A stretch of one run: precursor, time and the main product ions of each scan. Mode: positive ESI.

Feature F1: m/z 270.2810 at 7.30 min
92.9470 | 7%; 113.1271 | 7%; 116.1046 | 7%; 158.1504 | 6%; 164.9694 | 6%; 230.1320 | 7%; 251.2038 | 9%; 270.2827 | 100%

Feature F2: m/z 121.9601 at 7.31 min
99.9480 | 47%; 99.9999 | 8%; 100.9425 | 25%; 113.9621 | 100%

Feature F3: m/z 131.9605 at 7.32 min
86.0954 | 12%; 90.0540 | 3%; 90.9039 | 9%; 118.9114 | 4%; 121.9656 | 100%; 131.9632 | 41%

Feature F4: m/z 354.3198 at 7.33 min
79.0223 | 10%; 99.0585 | 6%; 103.0595 | 6%; 114.0839 | 10%; 127.0955 | 8%; 131.0825 | 13%; 133.1011 | 8%; 140.1098 | 11%; 175.0346 | 9%; 211.1674 | 11%; 211.2406 | 10%; 219.1763 | 6%; 265.2361 | 13%; 283.1756 | 9%; 295.1613 | 8%; 296.2775 | 7%; 299.8270 | 8%; 313.2940 | 47%; 331.2415 | 10%; 331.3029 | 100%; 332.3019 | 7%; 354.3218 | 34%

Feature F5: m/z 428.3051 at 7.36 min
131.9730 | 15%; 146.9786 | 10%; 193.1997 | 14%; 234.9808 | 14%; 239.9104 | 15%; 248.2395 | 14%; 276.1680 | 14%; 279.1551 | 13%; 289.8186 | 21%; 324.7971 | 11%; 345.8219 | 12%; 369.9118 | 22%; 409.3806 | 12%; 428.3088 | 100%

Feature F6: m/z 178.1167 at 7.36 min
119.0476 | 100%; 120.0535 | 47%; 124.0972 | 37%; 136.0885 | 58%; 142.0843 | 53%; 165.1074 | 39%

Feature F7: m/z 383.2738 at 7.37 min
87.0419 | 3%; 123.1428 | 7%; 143.0178 | 5%; 166.9462 | 4%; 170.0592 | 4%; 197.0274 | 4%; 198.8589 | 5%; 231.9462 | 7%; 239.8755 | 6%; 242.1371 | 5%; 267.9391 | 5%; 336.3301 | 4%; 338.3488 | 3%; 343.8776 | 3%; 355.2777 | 3%; 381.2603 | 6%; 381.3309 | 17%; 383.2770 | 100%

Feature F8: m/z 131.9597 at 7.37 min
86.0947 | 7%; 90.8980 | 7%; 103.9560 | 4%; 121.9669 | 100%; 131.9626 | 76%

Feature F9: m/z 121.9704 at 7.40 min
80.9380 | 20%; 90.9501 | 44%; 92.9511 | 20%; 97.9547 | 49%; 99.9464 | 19%; 100.9458 | 44%; 102.9476 | 24%; 113.9638 | 100%; 117.9543 | 26%

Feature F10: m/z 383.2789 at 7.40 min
89.0579 | 6%; 101.0015 | 8%; 115.0635 | 7%; 135.1132 | 8%; 137.0985 | 6%; 253.1218 | 9%; 287.2639 | 7%; 337.2184 | 5%; 342.2889 | 7%; 381.2855 | 11%; 381.3287 | 13%; 383.2754 | 100%

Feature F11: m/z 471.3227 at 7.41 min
111.1125 | 51%; 131.9592 | 51%; 157.0851 | 51%; 168.0256 | 79%; 187.1470 | 34%; 192.9465 | 51%; 194.9411 | 100%; 195.1098 | 64%; 213.0471 | 53%; 241.0221 | 66%; 261.0225 | 85%; 282.1869 | 62%; 304.0693 | 43%; 310.9102 | 49%; 323.1566 | 36%; 365.1363 | 36%; 372.1686 | 40%; 382.0138 | 55%; 382.7673 | 40%; 413.8090 | 74%; 419.1931 | 34%; 423.3268 | 36%

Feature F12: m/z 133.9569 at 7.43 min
117.0869 | 4%; 119.0684 | 8%; 123.9643 | 100%

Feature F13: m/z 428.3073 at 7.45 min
135.1161 | 17%; 210.9638 | 13%; 236.0903 | 27%; 251.0064 | 13%; 354.3329 | 13%; 367.2600 | 27%; 386.2606 | 17%; 389.6782 | 27%; 397.9795 | 19%; 407.3484 | 13%; 413.2777 | 15%; 424.7978 | 15%; 428.3083 | 100%

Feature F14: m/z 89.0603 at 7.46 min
76.9986 | 4%; 77.9989 | 55%; 82.9955 | 21%; 86.0080 | 29%; 87.0036 | 100%

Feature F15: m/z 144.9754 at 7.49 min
121.9658 | 100%; 123.9659 | 3%; 131.9615 | 54%

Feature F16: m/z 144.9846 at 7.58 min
121.9659 | 100%; 131.9613 | 59%; 132.9617 | 2%; 144.9820 | 44%

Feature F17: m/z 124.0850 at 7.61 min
97.8606 | 11%; 99.9494 | 7%; 110.9379 | 6%; 113.9644 | 24%; 120.9372 | 6%; 121.9621 | 5%; 124.0869 | 100%

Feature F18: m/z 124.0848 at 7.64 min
109.9426 | 6%; 110.9447 | 5%; 121.9664 | 5%; 124.0869 | 100%

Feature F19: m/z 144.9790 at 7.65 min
121.9657 | 100%; 131.9618 | 65%; 132.9623 | 2%; 144.9815 | 34%

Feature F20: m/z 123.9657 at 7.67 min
83.0603 | 7%; 92.9343 | 14%; 98.9498 | 6%; 99.9302 | 7%; 99.9469 | 16%; 105.9594 | 15%; 106.0670 | 6%; 113.9614 | 14%; 115.9413 | 7%; 116.9279 | 6%; 123.9635 | 100%

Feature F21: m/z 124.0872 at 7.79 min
115.9605 | 8%; 124.0872 | 100%

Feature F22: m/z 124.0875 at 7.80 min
83.0601 | 6%; 124.0859 | 100%

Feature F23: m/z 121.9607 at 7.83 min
80.9420 | 54%; 97.9486 | 48%; 99.9431 | 46%; 113.9618 | 100%

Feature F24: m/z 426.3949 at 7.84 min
87.0388 | 16%; 107.9668 | 22%; 138.1251 | 30%; 166.0954 | 22%; 184.1321 | 78%; 184.2361 | 22%; 220.0421 | 18%; 238.0046 | 21%; 242.2447 | 18%; 242.2846 | 15%; 269.1569 | 22%; 284.8140 | 27%; 294.8488 | 18%; 335.3044 | 16%; 342.7693 | 16%; 369.1593 | 19%; 385.2317 | 20%; 386.2249 | 22%; 408.3864 | 100%; 409.3907 | 23%; 410.3795 | 16%; 426.3984 | 83%

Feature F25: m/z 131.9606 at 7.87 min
86.0956 | 12%; 87.0963 | 2%; 121.9661 | 100%; 131.9612 | 58%

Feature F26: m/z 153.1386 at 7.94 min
134.0943 | 9%; 135.0286 | 6%; 153.1374 | 100%

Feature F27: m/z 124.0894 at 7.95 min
117.9586 | 6%; 124.0875 | 100%

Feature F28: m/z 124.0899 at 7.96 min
105.9552 | 6%; 113.9647 | 4%; 121.9648 | 6%; 124.0866 | 100%

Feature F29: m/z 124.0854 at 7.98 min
99.9482 | 4%; 110.9456 | 3%; 113.9623 | 4%; 121.9675 | 4%; 124.0867 | 100%

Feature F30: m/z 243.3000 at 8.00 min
85.0998 | 100%; 86.1037 | 17%; 98.9854 | 18%; 113.1364 | 21%; 143.0929 | 13%; 164.9870 | 30%; 213.8861 | 20%; 230.8825 | 15%

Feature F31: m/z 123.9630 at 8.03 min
82.9366 | 4%; 101.9477 | 3%; 105.9344 | 3%; 107.0596 | 3%; 109.9410 | 3%; 115.9622 | 4%; 123.9633 | 100%

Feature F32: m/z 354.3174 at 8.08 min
77.0055 | 11%; 104.0667 | 11%; 111.1191 | 9%; 113.1302 | 10%; 121.0627 | 9%; 125.0768 | 9%; 125.1308 | 11%; 131.0883 | 16%; 147.0845 | 11%; 179.1456 | 9%; 197.1874 | 12%; 208.8734 | 9%; 211.1910 | 13%; 251.2791 | 11%; 295.2729 | 15%; 312.0083 | 9%; 313.2951 | 61%; 323.8280 | 10%; 331.3042 | 100%; 332.3101 | 41%; 333.3046 | 12%; 338.3406 | 10%

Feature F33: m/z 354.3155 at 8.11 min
78.0067 | 5%; 93.0337 | 5%; 99.0585 | 5%; 101.0945 | 6%; 113.0781 | 7%; 114.0832 | 8%; 117.0757 | 6%; 131.0870 | 5%; 134.9628 | 6%; 141.1319 | 6%; 145.1056 | 7%; 147.0816 | 8%; 158.1537 | 5%; 173.1443 | 5%; 190.1020 | 5%; 295.2813 | 15%; 308.9019 | 5%; 313.2875 | 14%; 330.8854 | 7%; 331.3018 | 100%; 332.3075 | 23%; 333.3144 | 15%

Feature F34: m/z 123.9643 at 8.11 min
113.9609 | 13%; 123.9633 | 100%

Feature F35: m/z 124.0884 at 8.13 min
117.9556 | 4%; 121.9648 | 8%; 124.0866 | 100%

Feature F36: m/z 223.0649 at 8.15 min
102.9445 | 17%; 125.0981 | 30%; 137.9679 | 20%; 141.9366 | 29%; 147.1247 | 23%; 155.9770 | 87%; 156.9822 | 40%; 159.9464 | 80%; 165.9662 | 18%; 169.9359 | 24%; 177.9561 | 39%; 178.9957 | 16%; 180.9730 | 27%; 182.9623 | 55%; 183.9531 | 23%; 191.0004 | 31%; 198.9551 | 22%; 199.9800 | 22%; 200.9716 | 100%; 205.1973 | 18%; 207.0300 | 51%; 221.2057 | 19%

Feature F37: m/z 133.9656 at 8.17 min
89.0591 | 8%; 113.9656 | 7%; 123.9636 | 100%; 131.9588 | 4%

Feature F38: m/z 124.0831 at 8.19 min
81.0726 | 2%; 105.9537 | 3%; 113.9630 | 4%; 115.9613 | 2%; 124.0860 | 100%

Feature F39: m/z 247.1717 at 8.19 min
123.1196 | 8%; 124.0865 | 100%; 125.0900 | 7%; 148.0918 | 7%; 186.9660 | 4%; 206.1375 | 5%; 206.9593 | 6%; 207.1427 | 5%; 214.8628 | 5%; 247.1696 | 25%

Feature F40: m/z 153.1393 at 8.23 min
95.0823 | 8%; 146.9765 | 4%; 153.1383 | 100%

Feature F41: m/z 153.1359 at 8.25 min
151.9804 | 4%; 152.1173 | 7%; 153.1380 | 100%

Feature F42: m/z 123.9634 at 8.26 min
121.9663 | 5%; 123.9632 | 100%

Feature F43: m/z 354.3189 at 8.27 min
79.0196 | 4%; 95.0153 | 4%; 97.0486 | 4%; 99.0631 | 5%; 101.0429 | 7%; 113.0823 | 14%; 115.0564 | 4%; 127.0711 | 5%; 130.0736 | 4%; 131.0888 | 9%; 147.0847 | 10%; 215.1808 | 4%; 251.2013 | 4%; 251.2737 | 4%; 295.2784 | 9%; 313.2910 | 45%; 314.2976 | 7%; 331.2118 | 5%; 331.3021 | 100%; 332.3056 | 13%; 338.3505 | 4%; 354.3215 | 52%

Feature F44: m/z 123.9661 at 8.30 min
83.0607 | 16%; 90.9509 | 8%; 107.0613 | 6%; 116.9745 | 15%; 123.9644 | 100%

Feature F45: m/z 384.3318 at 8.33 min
111.0773 | 3%; 114.0379 | 3%; 125.0818 | 4%; 142.9351 | 2%; 156.8207 | 2%; 162.9034 | 2%; 183.0225 | 2%; 185.1708 | 2%; 191.0132 | 3%; 226.1828 | 3%; 283.1507 | 2%; 297.2946 | 2%; 321.1616 | 2%; 321.3079 | 2%; 331.8251 | 3%; 338.3477 | 13%; 339.3426 | 2%; 344.3331 | 2%; 362.7711 | 3%; 365.8861 | 2%; 382.3391 | 3%; 384.3285 | 100%

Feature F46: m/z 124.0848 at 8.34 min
105.9537 | 4%; 116.9648 | 2%; 124.0867 | 100%

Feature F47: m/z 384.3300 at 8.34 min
128.1056 | 2%; 132.0441 | 3%; 135.0268 | 2%; 142.9379 | 2%; 162.9064 | 2%; 165.0437 | 2%; 173.0946 | 3%; 177.1640 | 2%; 211.2063 | 2%; 217.1286 | 3%; 242.8513 | 2%; 283.1668 | 2%; 283.2593 | 2%; 322.3130 | 2%; 338.3402 | 11%; 339.3537 | 4%; 341.1967 | 4%; 343.8186 | 2%; 346.7312 | 3%; 381.3372 | 2%; 382.3310 | 8%; 384.3277 | 100%

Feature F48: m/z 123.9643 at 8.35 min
82.9223 | 7%; 83.0609 | 6%; 100.9450 | 8%; 105.9504 | 7%; 110.9498 | 7%; 113.0022 | 7%; 121.9606 | 9%; 123.9637 | 100%

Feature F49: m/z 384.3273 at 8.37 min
82.9367 | 3%; 110.1048 | 2%; 111.1119 | 3%; 114.0902 | 4%; 121.0668 | 3%; 125.0936 | 3%; 149.0481 | 7%; 149.1342 | 3%; 154.0245 | 3%; 207.0815 | 3%; 235.0064 | 3%; 268.2582 | 2%; 296.2929 | 2%; 315.8197 | 3%; 321.3125 | 2%; 335.2945 | 2%; 338.3445 | 14%; 339.3383 | 4%; 361.8117 | 3%; 363.8228 | 4%; 382.2590 | 3%; 384.3304 | 100%

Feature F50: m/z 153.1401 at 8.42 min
95.0837 | 4%; 133.9620 | 4%; 153.1382 | 100%

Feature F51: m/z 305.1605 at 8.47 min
121.9676 | 6%; 131.9602 | 8%; 136.9229 | 9%; 151.8257 | 11%; 187.1092 | 8%; 209.8627 | 21%; 226.8519 | 6%; 237.8579 | 8%; 252.8772 | 8%; 257.8913 | 8%; 289.1281 | 7%; 303.1398 | 16%; 303.1772 | 8%; 303.2313 | 6%; 305.1570 | 100%

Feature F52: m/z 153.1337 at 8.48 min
152.0553 | 6%; 152.1156 | 4%; 153.0221 | 5%; 153.0883 | 4%; 153.1381 | 100%

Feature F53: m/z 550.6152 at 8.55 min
85.1042 | 27%; 87.0455 | 30%; 88.0452 | 38%; 100.9645 | 42%; 156.9291 | 31%; 209.9134 | 33%; 212.0906 | 26%; 215.0884 | 30%; 219.2245 | 45%; 281.2970 | 48%; 296.2745 | 32%; 297.3442 | 33%; 298.3478 | 100%; 299.3468 | 51%; 305.1886 | 38%; 324.8050 | 26%; 352.7356 | 36%; 376.2959 | 26%; 384.7402 | 48%; 473.3589 | 45%; 495.0073 | 27%; 549.0468 | 26%

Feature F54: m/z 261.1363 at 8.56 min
119.0054 | 100%; 138.0999 | 57%; 177.1279 | 66%; 225.8709 | 43%; 236.8789 | 45%; 245.1042 | 45%

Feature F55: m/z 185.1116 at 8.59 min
83.0854 | 7%; 111.1138 | 7%; 117.9795 | 8%; 123.0641 | 5%; 128.9516 | 11%; 157.9795 | 6%; 166.9890 | 10%; 185.1141 | 100%

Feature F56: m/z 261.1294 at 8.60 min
183.1325 | 5%; 258.6179 | 5%; 261.1316 | 100%

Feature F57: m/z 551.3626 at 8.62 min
87.0398 | 30%; 88.0529 | 29%; 117.0924 | 27%; 119.0897 | 35%; 157.1256 | 100%; 216.8554 | 27%; 224.2076 | 32%; 282.2824 | 37%; 296.2522 | 40%; 296.3325 | 61%; 297.1912 | 28%; 298.3492 | 83%; 299.3640 | 40%; 313.2859 | 47%; 366.3637 | 27%; 381.3126 | 29%; 467.9788 | 35%; 535.3558 | 32%; 535.5143 | 28%; 537.4574 | 33%; 548.1695 | 35%; 549.6313 | 28%

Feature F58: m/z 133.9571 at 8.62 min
92.9309 | 4%; 105.0115 | 4%; 117.0676 | 4%; 122.9711 | 3%; 123.9636 | 100%; 133.9610 | 43%

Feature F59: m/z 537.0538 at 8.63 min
117.0920 | 18%; 186.1217 | 21%; 191.1217 | 9%; 193.1363 | 10%; 234.1881 | 10%; 279.2643 | 10%; 281.2638 | 10%; 281.2907 | 34%; 282.2806 | 100%; 283.2824 | 10%; 293.9882 | 12%; 299.3102 | 17%; 302.7104 | 12%; 318.8020 | 10%; 327.1290 | 11%; 339.0450 | 10%; 349.2637 | 13%; 381.7920 | 15%; 435.2237 | 10%; 531.6234 | 9%; 535.3225 | 16%; 535.3731 | 11%

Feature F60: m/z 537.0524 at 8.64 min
81.0300 | 9%; 99.0813 | 10%; 107.0528 | 11%; 117.0897 | 20%; 152.0802 | 8%; 175.1360 | 14%; 186.1286 | 16%; 197.8417 | 10%; 204.1380 | 10%; 251.2013 | 9%; 279.1261 | 11%; 281.2947 | 15%; 282.2806 | 100%; 283.2784 | 24%; 283.3086 | 9%; 284.2819 | 11%; 299.0719 | 10%; 299.3160 | 21%; 302.7112 | 10%; 307.0326 | 10%; 392.9747 | 9%; 471.0921 | 10%

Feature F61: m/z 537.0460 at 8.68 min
85.1027 | 21%; 97.1060 | 21%; 99.0851 | 14%; 117.0887 | 54%; 157.1140 | 14%; 166.1270 | 21%; 175.1354 | 34%; 186.1213 | 50%; 215.1506 | 17%; 253.1905 | 14%; 281.2974 | 47%; 282.2791 | 100%; 283.2810 | 29%; 299.3103 | 54%; 344.2208 | 16%; 353.1933 | 22%; 371.0917 | 20%; 376.9859 | 15%; 452.9705 | 23%; 495.7500 | 14%; 534.3893 | 16%; 535.3231 | 24%

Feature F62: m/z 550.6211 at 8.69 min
99.0742 | 4%; 117.0882 | 5%; 157.1141 | 4%; 185.8872 | 3%; 190.8999 | 3%; 193.0181 | 3%; 203.1326 | 4%; 295.1403 | 4%; 295.2853 | 5%; 296.2526 | 5%; 298.3430 | 7%; 299.3467 | 11%; 313.2812 | 4%; 364.8279 | 4%; 413.0199 | 3%; 436.5128 | 5%; 439.2989 | 4%; 544.7115 | 6%; 548.0327 | 3%; 548.3672 | 4%; 548.8609 | 4%; 550.6290 | 100%

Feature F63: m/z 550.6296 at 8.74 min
81.0302 | 3%; 87.0418 | 3%; 91.0517 | 3%; 97.0973 | 3%; 99.0812 | 3%; 102.0903 | 5%; 117.0887 | 3%; 186.1131 | 4%; 195.1499 | 3%; 237.2230 | 4%; 251.1896 | 3%; 281.2928 | 5%; 282.2708 | 4%; 283.2364 | 4%; 285.0728 | 3%; 299.3135 | 4%; 308.1620 | 3%; 395.2274 | 3%; 432.7601 | 3%; 489.2736 | 3%; 548.3041 | 3%; 550.6270 | 100%

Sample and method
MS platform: maXis
Study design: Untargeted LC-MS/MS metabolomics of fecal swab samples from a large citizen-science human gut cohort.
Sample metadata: run type: blank
Study: AmericanGut3K dataset
Keywords: Fecal
